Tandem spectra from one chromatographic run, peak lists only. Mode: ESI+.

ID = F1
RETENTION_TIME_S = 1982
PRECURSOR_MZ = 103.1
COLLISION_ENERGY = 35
m/z (Th)	Abundance
59.9	100.0
81.4	25.5
82.0	60.3
90.7	57.7
91.5	1.8
99.4	1.8

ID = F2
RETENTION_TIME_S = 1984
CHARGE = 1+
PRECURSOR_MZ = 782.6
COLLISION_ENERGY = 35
m/z (Th)	Abundance
465.3	93.2
502.9	100.0
521.7	56.1
569.4	75.0
611.6	59.3
692.8	96.6
719.9	48.7
722.8	88.1
754.6	83.4
759.4	44.2

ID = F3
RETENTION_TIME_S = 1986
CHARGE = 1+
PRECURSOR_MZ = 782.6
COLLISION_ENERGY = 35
m/z (Th)	Abundance
502.4	20.3
520.2	22.4
521.0	10.2
585.0	9.7
599.7	13.3
677.9	21.8
684.4	21.4
697.2	15.5
722.6	100.0
723.5	58.9

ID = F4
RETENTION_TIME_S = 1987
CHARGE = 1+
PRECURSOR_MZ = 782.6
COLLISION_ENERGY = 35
m/z (Th)	Abundance
310.6	63.5
502.5	81.6
503.4	76.0
600.8	74.6
609.6	89.2
671.6	78.4
685.5	62.8
724.7	94.0
727.5	74.5
728.4	100.0

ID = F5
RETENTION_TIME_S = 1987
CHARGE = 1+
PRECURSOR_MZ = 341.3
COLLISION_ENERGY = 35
m/z (Th)	Abundance
109.1	2.6
121.1	3.6
135.1	3.2
149.2	2.3
245.3	2.0
247.3	5.2
295.3	2.8
305.3	3.3
323.3	100.0
341.3	2.1

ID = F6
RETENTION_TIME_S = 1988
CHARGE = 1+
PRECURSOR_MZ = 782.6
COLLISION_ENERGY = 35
m/z (Th)	Abundance
502.5	45.5
527.9	22.1
585.7	16.3
598.9	30.2
599.7	19.5
696.9	17.8
711.4	26.4
722.3	24.0
723.4	100.0
764.1	23.7

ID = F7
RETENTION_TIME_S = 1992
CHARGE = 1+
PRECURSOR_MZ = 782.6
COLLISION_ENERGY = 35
m/z (Th)	Abundance
353.5	65.3
471.5	58.4
503.5	83.4
553.3	73.1
613.6	62.4
649.2	91.6
723.5	64.9
724.4	100.0
737.4	82.6
739.8	63.9

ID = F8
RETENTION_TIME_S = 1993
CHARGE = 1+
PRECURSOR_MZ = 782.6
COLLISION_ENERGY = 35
m/z (Th)	Abundance
502.7	30.0
520.5	15.1
598.8	13.3
675.0	10.5
722.5	69.7
723.5	100.0
734.6	10.3
736.6	14.0
754.0	10.6
760.7	11.1

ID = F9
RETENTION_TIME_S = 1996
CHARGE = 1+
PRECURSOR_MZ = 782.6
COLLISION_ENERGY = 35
m/z (Th)	Abundance
500.5	8.9
502.5	9.4
598.6	15.1
599.6	17.4
609.6	9.2
722.5	62.1
723.6	100.0
736.2	8.5
737.3	12.4
765.1	9.1

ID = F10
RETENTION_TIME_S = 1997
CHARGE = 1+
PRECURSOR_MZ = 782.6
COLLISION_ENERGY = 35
m/z (Th)	Abundance
249.3	40.2
503.1	78.2
503.8	36.2
505.0	45.3
541.2	66.9
611.6	100.0
685.5	50.6
699.0	47.9
723.7	67.4
724.6	76.2

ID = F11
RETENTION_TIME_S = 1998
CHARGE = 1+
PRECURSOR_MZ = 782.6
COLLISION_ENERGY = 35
m/z (Th)	Abundance
502.6	23.8
511.4	22.0
595.5	16.3
599.6	15.3
721.2	18.2
722.4	47.1
723.3	100.0
736.5	20.6
741.0	18.8
764.5	20.8

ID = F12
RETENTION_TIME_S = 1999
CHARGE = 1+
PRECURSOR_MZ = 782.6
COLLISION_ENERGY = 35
m/z (Th)	Abundance
317.4	49.9
353.5	59.4
502.6	67.9
503.5	64.3
506.6	33.4
625.9	40.4
671.5	75.1
701.6	43.5
724.5	67.3
765.4	100.0

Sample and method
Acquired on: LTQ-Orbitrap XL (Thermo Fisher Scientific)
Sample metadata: blank injection
Title: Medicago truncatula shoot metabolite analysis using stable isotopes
